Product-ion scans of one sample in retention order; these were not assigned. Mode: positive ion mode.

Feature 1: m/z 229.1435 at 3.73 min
55.0547   0.18
67.0544   0.04
83.0491   1.00
95.0855   0.08
103.0387   0.04
113.0236   0.06
113.0597   0.08
141.0907   0.14
151.0748   0.08

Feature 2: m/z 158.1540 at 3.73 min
53.0023   0.03
57.0702   0.22
102.0911   0.43
117.1026   0.05
158.1547   1.00

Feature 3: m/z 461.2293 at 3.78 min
82.0653   0.05
152.0623   0.11
153.0705   0.05
163.0537   0.04
165.0708   0.07
169.0644   0.05
178.0654   0.04
178.0789   0.03
179.0726   0.04
180.0814   0.19
190.0660   0.16
191.0726   0.04
192.0675   0.08
192.0826   0.04
194.0599   0.02
196.0750   0.03
205.0768   0.19
206.0833   0.13
207.0914   1.00
227.1398   0.15
433.2256   0.05
461.2310   0.09

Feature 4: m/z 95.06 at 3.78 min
53.9977   1.00
54.0343   0.83
67.0544   0.04
95.0601   0.14

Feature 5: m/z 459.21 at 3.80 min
82.0654   0.04
152.0623   0.12
153.0704   0.05
163.0537   0.04
165.0705   0.08
169.0644   0.05
177.0576   0.02
178.0653   0.05
179.0728   0.04
180.0813   0.20
190.0660   0.14
191.0745   0.04
192.0674   0.06
192.0826   0.04
194.0599   0.02
196.0752   0.03
205.0766   0.21
206.0833   0.11
207.0914   1.00
225.1240   0.09
235.0963   0.02
416.1945   0.02

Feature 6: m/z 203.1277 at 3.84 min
57.0700   0.04
59.0493   0.14
83.0492   0.04
87.0441   0.14
101.0598   0.69
111.0442   1.00
125.0586   0.02
129.0543   0.04
143.1072   0.03
185.1172   0.11

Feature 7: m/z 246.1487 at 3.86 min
83.0492   0.03
94.0649   0.36
111.0442   1.00
146.0603   0.20
158.0966   0.09
186.0907   0.18
204.1025   0.16
246.1485   0.17

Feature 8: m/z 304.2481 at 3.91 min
53.0026   0.05
55.0547   0.10
69.0700   0.73
71.0492   0.03
83.0851   0.03
111.1163   1.00
115.0541   0.04
199.1684   0.13
201.0553   0.04

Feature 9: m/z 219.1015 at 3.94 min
55.0543   0.12
65.0388   0.14
67.0544   0.03
79.0538   0.02
83.0493   0.33
91.0544   0.57
109.0644   0.02
109.1012   0.03
119.0498   1.00
192.0498   0.02

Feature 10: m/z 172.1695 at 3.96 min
53.0023   0.02
57.0702   0.11
60.0445   0.19
74.0964   0.01
80.0661   0.01
82.9158   0.01
116.1068   0.23
130.1587   0.18
159.1328   0.01
172.1693   1.00

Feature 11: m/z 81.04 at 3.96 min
53.9978   0.41
54.0343   1.00
65.9658   0.03

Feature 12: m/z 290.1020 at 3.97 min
89.0380   0.03
103.0546   0.03
115.0543   1.00
143.0489   0.23
159.0431   0.04
171.0434   0.13
173.0599   0.04
201.0561   0.83

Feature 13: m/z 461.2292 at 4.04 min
82.0653   0.05
100.0759   0.02
140.0493   0.02
152.0623   0.11
153.0703   0.05
163.0539   0.03
165.0709   0.06
169.0642   0.04
177.0581   0.02
178.0654   0.04
179.0729   0.04
180.0814   0.20
190.0661   0.14
191.0724   0.05
192.0676   0.06
192.0802   0.03
194.0601   0.02
196.0756   0.03
205.0769   0.19
206.0834   0.13
207.0915   1.00
227.1398   0.11
433.2250   0.03
461.2312   0.06

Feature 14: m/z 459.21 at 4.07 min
82.0655   0.03
152.0623   0.12
153.0703   0.05
163.0542   0.03
165.0708   0.08
166.0648   0.02
169.0643   0.05
178.0654   0.04
178.0789   0.03
179.0727   0.04
180.0813   0.20
190.0660   0.19
191.0746   0.07
192.0665   0.06
192.0844   0.03
196.0754   0.03
205.0768   0.23
206.0833   0.11
207.0915   1.00
225.1234   0.08
235.0965   0.02
416.1922   0.03
431.2049   0.03

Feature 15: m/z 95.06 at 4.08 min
53.9978   1.00
54.0343   0.81
95.0603   0.16

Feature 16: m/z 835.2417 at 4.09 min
199.0222   0.10
253.0825   1.00
411.1027   0.13
429.1133   0.49
739.3197   0.02

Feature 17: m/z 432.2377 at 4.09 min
91.0542   0.02
93.0700   0.03
105.0702   0.16
119.0496   0.04
121.0646   0.04
212.0948   0.02
231.1027   0.15
232.1060   0.02
248.1274   0.10
267.1211   0.03
341.2142   0.03
374.1273   0.02
381.2102   0.02
387.1782   0.13
388.1839   0.04
389.1218   0.12
390.1283   0.02
404.2035   0.03
424.1580   1.00
425.1620   0.23
426.1694   0.04
429.1138   0.07
432.2317   0.02

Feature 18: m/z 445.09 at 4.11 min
84.0810   0.04
140.0493   0.02
152.0625   0.11
153.0703   0.04
163.0538   0.03
164.0496   0.02
165.0707   0.06
169.0642   0.05
178.0654   0.03
178.0790   0.02
179.0730   0.04
180.0815   0.20
190.0661   0.14
191.0751   0.05
192.0656   0.06
192.0802   0.04
196.0753   0.04
205.0767   0.20
206.0834   0.14
207.0915   1.00
211.1441   0.15
402.2134   0.02
417.2273   0.04

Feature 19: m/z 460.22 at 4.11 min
74.0964   0.32
84.0810   0.04
152.0619   0.15
153.0668   0.10
154.0740   0.03
163.0537   0.02
165.0688   0.04
166.0751   0.04
169.0643   0.03
178.0632   0.03
178.0790   0.03
180.0812   0.19
181.0844   0.14
190.0658   0.33
191.0687   0.32
192.0777   0.11
193.0714   0.03
205.0766   0.16
206.0802   0.25
207.0913   0.89
208.0956   1.00
208.1158   0.04
225.1017   0.09
225.1241   0.06
226.1044   0.06
226.1270   0.06
432.2093   0.18
460.2180   0.12

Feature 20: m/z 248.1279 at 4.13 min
50.9755   0.02
115.0543   0.04
124.0881   0.04
128.0617   0.04
141.0703   0.04
142.0786   0.04
152.0624   0.04
153.0704   0.11
154.0777   0.05
155.0857   0.04
169.0644   0.03
170.0735   0.19
170.8740   0.03
180.8748   0.03
185.0956   1.00
230.0807   0.03
231.1032   0.32

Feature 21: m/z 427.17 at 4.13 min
85.0286   0.05
105.0692   0.03
115.0543   0.04
116.0581   0.03
134.9027   0.02
141.0703   0.05
142.0738   0.11
143.0813   0.03
152.0624   0.04
153.0686   0.10
154.0731   0.17
155.0821   0.10
156.0890   0.02
169.0644   0.03
170.0717   0.22
171.0756   0.29
172.0794   0.05
173.0816   0.03
185.0956   0.60
186.1004   1.00
187.1014   0.32
188.1052   0.23
231.1033   0.18
232.1063   0.43
233.1087   0.26
234.1110   0.25
273.8335   0.03
418.4254   0.02

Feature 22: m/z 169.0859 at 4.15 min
68.9449   0.03
69.0336   0.40
79.0545   0.08
81.0696   0.25
83.0485   0.05
85.0650   0.18
99.0437   0.04
99.0802   0.12
107.0856   0.04
109.0646   0.58
111.0442   1.00
123.0805   0.56
123.1170   0.05
127.0750   0.58
151.0748   0.20
169.0851   0.76

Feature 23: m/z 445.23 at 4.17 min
84.0810   0.07
152.0624   0.10
153.0705   0.03
165.0708   0.07
169.0644   0.04
178.0655   0.05
179.0726   0.04
180.0812   0.19
190.0662   0.14
191.0717   0.04
192.0676   0.08
192.0828   0.03
205.0768   0.19
206.0835   0.11
207.0914   1.00
211.1441   0.14
402.2212   0.03
417.2265   0.04

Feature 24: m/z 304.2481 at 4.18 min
53.0023   0.06
55.0544   0.11
69.0701   0.74
111.1165   1.00
115.0545   0.09
199.1686   0.09
201.0563   0.07

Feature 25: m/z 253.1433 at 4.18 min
53.0389   0.14
55.0547   0.11
67.0544   0.10
69.0701   0.53
74.0958   0.07
76.0596   0.07
81.0336   0.62
81.0696   0.12
82.0653   0.07
91.0544   0.31
98.9840   0.07
105.0703   0.28
109.0645   0.12
110.0598   0.08
119.0855   0.09
135.0797   0.37
137.0594   0.16
148.1109   0.13
151.0748   0.09
175.1121   0.17
181.0850   0.08
189.1278   0.14
193.1351   0.08
207.1369   0.13
217.1232   0.13
231.9088   0.08
235.1339   1.00

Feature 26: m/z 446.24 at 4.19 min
51.0563   0.04
59.0395   0.04
64.0103   0.05
85.0948   0.05
88.1169   0.05
152.0624   0.10
180.0792   0.11
181.0850   0.09
191.0693   0.07
205.0770   0.09
206.0806   0.20
207.0914   0.84
208.0953   1.00
211.1442   0.10
353.8391   0.06
399.9584   0.06
418.2388   0.07
427.2322   0.06
446.2365   0.07

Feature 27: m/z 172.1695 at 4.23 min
53.0023   0.02
55.0547   0.01
57.0702   0.09
60.0445   0.19
62.9293   0.01
67.0545   0.07
74.0964   0.01
75.0850   0.01
83.0851   0.01
107.9506   0.01
109.1012   0.07
116.1069   0.18
121.9654   0.01
130.1587   0.16
155.1059   0.01
172.1693   1.00

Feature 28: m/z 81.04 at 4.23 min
53.9977   0.36
54.0343   1.00

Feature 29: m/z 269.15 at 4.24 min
53.0023   0.03
55.0547   0.08
56.0498   0.06
67.0544   0.22
69.0340   0.03
75.8944   0.03
79.0545   0.05
83.0600   0.08
84.0444   1.00
91.0543   0.07
93.0700   0.06
95.0855   0.17
102.9643   0.03
108.8724   0.03
123.0807   0.07
124.0762   0.04
129.0655   0.07
130.0500   1.00
147.0769   0.14
210.1119   0.08
228.1236   0.05

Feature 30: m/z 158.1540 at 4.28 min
57.0702   0.20
59.0494   0.06
67.0544   0.01
70.0649   0.03
74.0964   0.01
95.0856   0.03
102.0911   0.41
103.0804   0.01
116.0699   0.01
117.1027   0.01
158.1531   1.00

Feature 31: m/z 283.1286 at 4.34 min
56.0498   0.04
57.0336   0.02
65.0387   0.02
79.0545   0.03
83.0607   0.04
84.0444   0.49
84.0802   0.03
94.0416   0.03
109.0645   1.00
120.0815   0.04
129.0655   0.08
130.0502   0.40
137.0594   0.38
147.0769   0.03
154.0859   0.13
178.0857   0.09
270.0606   0.02

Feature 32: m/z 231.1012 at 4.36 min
79.0544   0.02
93.0700   0.03
115.0540   0.16
128.0616   0.06
129.0696   0.03
135.1169   0.02
141.0700   0.17
142.0787   0.11
152.0622   0.13
153.0699   0.20
154.0768   0.10
155.0490   0.02
155.0856   0.08
158.0738   0.03
166.0507   0.02
169.0643   0.09
170.0735   0.31
184.0611   0.08
185.0954   1.00
231.1029   0.36

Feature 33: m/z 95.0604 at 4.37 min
53.9978   1.00
54.0343   0.72
67.0544   0.02
95.0600   0.11

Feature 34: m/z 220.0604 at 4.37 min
62.9295   0.13
65.0386   0.02
89.0389   0.23
91.0544   0.31
103.0545   0.08
115.0542   0.03
115.0764   0.02
116.0497   0.17
117.0570   0.18
118.0654   0.46
119.0497   0.03
120.0452   0.02
131.0490   0.09
132.0810   0.02
134.0595   0.02
145.0526   0.02
145.0642   0.06
146.0603   0.41
160.0392   0.08
162.0551   0.03
173.0469   0.07
174.0553   0.46
174.0923   0.03
187.8832   0.39
192.0649   0.71
196.8820   0.16
210.8998   0.03
220.0596   1.00

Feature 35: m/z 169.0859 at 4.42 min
53.0389   0.03
67.0544   0.07
69.0335   0.34
79.0544   0.17
81.0696   0.30
83.0492   0.05
85.0650   0.07
90.0791   0.03
91.0543   0.03
93.0700   0.03
95.0855   0.04
99.0446   0.05
99.0802   0.16
100.0754   0.14
107.0856   0.05
109.0645   0.54
109.1012   0.03
111.0441   1.00
123.0807   0.51
123.1169   0.04
127.0546   0.03
127.0749   0.61
128.1070   0.06
151.0765   0.22
151.9770   0.04
157.1411   0.03
161.9554   0.03
169.0850   0.72

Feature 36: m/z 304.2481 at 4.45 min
53.0024   0.05
55.0548   0.10
69.0700   0.71
83.0851   0.03
111.1164   1.00
199.1681   0.12

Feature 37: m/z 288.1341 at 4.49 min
55.0546   0.02
57.0700   0.03
67.0413   0.03
68.0497   0.18
69.0699   0.06
70.0649   0.02
81.0446   0.03
82.0652   0.02
83.0606   0.02
84.0444   0.09
85.0286   0.19
91.0544   0.18
95.0602   0.24
96.0684   0.29
97.0756   0.06
107.0603   0.05
109.0764   0.81
124.0866   0.07
126.1025   0.13
128.0621   0.10
130.0501   0.09
152.0623   0.03
153.0664   0.11
170.0921   0.11
171.0796   0.30
229.1433   0.03
244.1451   0.11
288.1318   1.00

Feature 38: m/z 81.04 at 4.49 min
53.0389   0.04
53.9977   0.43
54.0343   1.00
55.9385   0.03

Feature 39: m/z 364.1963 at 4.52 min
53.0389   0.08
55.0183   0.04
55.0547   0.07
57.0336   0.04
65.0387   0.04
67.0545   0.12
69.0699   0.06
73.0282   0.03
79.0545   0.16
81.0697   0.10
85.0285   0.18
91.0543   0.32
93.0700   0.60
95.0127   0.14
95.0856   0.26
105.0701   0.10
107.0855   0.79
109.1012   0.07
113.0236   0.04
131.0334   0.05
135.1168   1.00
141.0177   0.29
153.1277   0.70
159.0282   0.05
171.1390   0.05
247.1372   0.03
293.1365   0.06
311.1488   0.07

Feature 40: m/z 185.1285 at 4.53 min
69.0336   0.06
70.0651   0.15
98.0602   0.56
100.0754   0.05
125.1077   0.16
126.0916   1.00
143.1187   0.10
185.1290   0.19

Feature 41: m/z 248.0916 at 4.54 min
56.0499   0.08
65.0389   0.04
84.0445   1.00
91.0544   0.70
92.0572   0.03
102.0548   0.13
130.0502   0.82
136.0755   0.02
137.0792   0.03

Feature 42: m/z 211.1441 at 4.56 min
53.0023   0.01
55.0543   0.05
57.0700   0.02
65.0387   0.06
67.0546   0.28
80.0498   0.01
82.0654   0.45
83.0492   0.01
84.0811   0.26
92.9118   0.01
94.0649   0.01
100.0754   0.09
110.0597   0.06
136.0484   0.02
150.1285   0.08
165.1393   0.04
169.0852   0.01
176.1053   0.01
183.1503   0.05
193.1325   0.16
211.1441   1.00

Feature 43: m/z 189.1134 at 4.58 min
66.0341   0.46
107.0605   1.00
148.0869   0.48
189.1130   0.72

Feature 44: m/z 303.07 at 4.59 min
78.9419   0.06
83.9086   0.05
85.0285   1.00
86.0316   0.40
235.8745   0.06
244.1611   0.11
254.9723   0.08

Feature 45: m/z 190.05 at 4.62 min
72.0804   0.03
89.0382   0.19
110.0597   0.10
116.0498   0.27
116.0711   0.03
134.0600   0.06
144.1013   0.03
162.0553   1.00
173.0815   0.03
190.0488   0.47

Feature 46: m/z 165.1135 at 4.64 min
66.0340   0.41
78.8848   0.02
80.0580   0.02
83.0600   0.10
107.0604   1.00
124.0867   0.70
130.9723   0.02
135.0827   0.02
140.1295   0.03
148.0868   0.65
165.1131   0.32

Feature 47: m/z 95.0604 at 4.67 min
53.9978   1.00
54.0343   0.72
68.0496   0.07
95.0599   0.25

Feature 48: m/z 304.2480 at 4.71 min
53.0027   0.05
55.0547   0.14
60.0809   0.02
69.0700   0.76
83.0858   0.04
85.0286   0.14
111.1163   1.00
199.1685   0.12

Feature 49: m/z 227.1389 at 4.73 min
55.0547   0.21
69.0329   0.04
70.0652   0.52
81.0696   0.04
83.0851   0.08
84.0810   0.21
98.0602   0.39
100.1115   0.10
109.0288   0.05
125.0708   0.55
127.9779   0.05
186.1151   0.06
186.2235   0.05
199.0861   0.05
209.1277   0.46
217.7983   0.06
227.1400   1.00

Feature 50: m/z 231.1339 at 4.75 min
56.0497   0.02
74.0964   0.02
77.9913   0.02
84.0444   0.02
84.0810   1.00
89.0388   0.03
110.0597   0.05
116.0497   0.04
126.0916   0.58
130.0502   0.05
162.0552   0.19
185.0957   0.02
189.1227   0.10
190.0508   0.19
213.1221   0.03
231.1368   0.02

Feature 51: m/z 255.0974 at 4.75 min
53.0389   0.06
56.0497   0.03
81.0337   0.47
83.0599   0.05
84.0445   1.00
84.0810   0.23
85.9477   0.03
91.0543   0.03
109.0285   0.33
126.0554   0.07
129.0654   0.04
130.0502   0.80
150.0912   0.22
213.1221   0.12
219.1367   0.03

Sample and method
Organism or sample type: Homo sapiens
Instrument: Q Exactive
Preparation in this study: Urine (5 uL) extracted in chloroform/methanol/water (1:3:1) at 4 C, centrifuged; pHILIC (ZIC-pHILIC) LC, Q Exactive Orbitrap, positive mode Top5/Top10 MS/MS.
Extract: chloroform/methanol/water (1:3:1)
Material: urine
Method: pHILIC, Q Exactive, positive mode MS/MS
Smoking: NonSmoker
Clinical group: resistant hypertension patients
Data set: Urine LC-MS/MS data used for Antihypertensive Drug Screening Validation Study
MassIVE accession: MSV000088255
